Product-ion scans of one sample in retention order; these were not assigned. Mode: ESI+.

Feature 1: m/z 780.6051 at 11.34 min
strong (>30%): 173.1564 115.1140 117.0932
medium (5-30%): 233.1789 231.2014 214.1607 87.0452 719.5516 175.1350 291.2210 289.2429 203.1316 157.1255 185.1396

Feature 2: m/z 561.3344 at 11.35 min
strong (>30%): 561.3323 559.3857 559.5261
medium (5-30%): 282.2839 515.3276 310.3104 559.3079 516.3336 558.4066
weak (<5%): 309.2870

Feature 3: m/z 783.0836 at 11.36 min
strong (>30%): 173.1568 115.1141
medium (5-30%): 117.0934 175.1363 87.0445 185.1381 231.2008 174.1602 719.5513 233.1787 214.1583 289.2433 369.2679 232.2043

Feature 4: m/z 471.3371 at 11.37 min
strong (>30%): 471.3348
medium (5-30%): 469.3971

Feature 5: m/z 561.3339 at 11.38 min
strong (>30%): 559.3907 561.3333 559.5258
medium (5-30%): 515.3308 282.2856 310.3094
weak (<5%): 516.3308 558.3970

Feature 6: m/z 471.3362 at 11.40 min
strong (>30%): 471.3370
medium (5-30%): 469.3971

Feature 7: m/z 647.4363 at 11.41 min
strong (>30%): 647.4359
medium (5-30%): 645.4896 177.1180 203.1324 115.0785 644.1177

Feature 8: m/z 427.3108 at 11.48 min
strong (>30%): 427.3093
medium (5-30%): 424.3531 425.2960

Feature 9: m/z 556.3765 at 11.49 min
strong (>30%): 87.0434 133.0888 553.4883 553.3547 216.9272 554.3849 509.4085 554.4443

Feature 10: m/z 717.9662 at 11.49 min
strong (>30%): 669.4753 669.9778 670.4777
medium (5-30%): 715.5555 173.1557 131.0349 670.9904 669.9054 660.4609 714.5600
weak (<5%): 87.0453

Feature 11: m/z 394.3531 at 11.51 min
strong (>30%): 394.3521
medium (5-30%): 379.3177 134.0989 322.2580
weak (<5%): 324.2645

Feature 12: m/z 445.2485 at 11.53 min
strong (>30%): 445.2466 443.3394
medium (5-30%): 399.2387 340.3589 341.2018 338.3497

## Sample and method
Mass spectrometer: maXis
Sample: run type: blank; method: C18 RP-UHPLC, maXis Impact, positive mode
MassIVE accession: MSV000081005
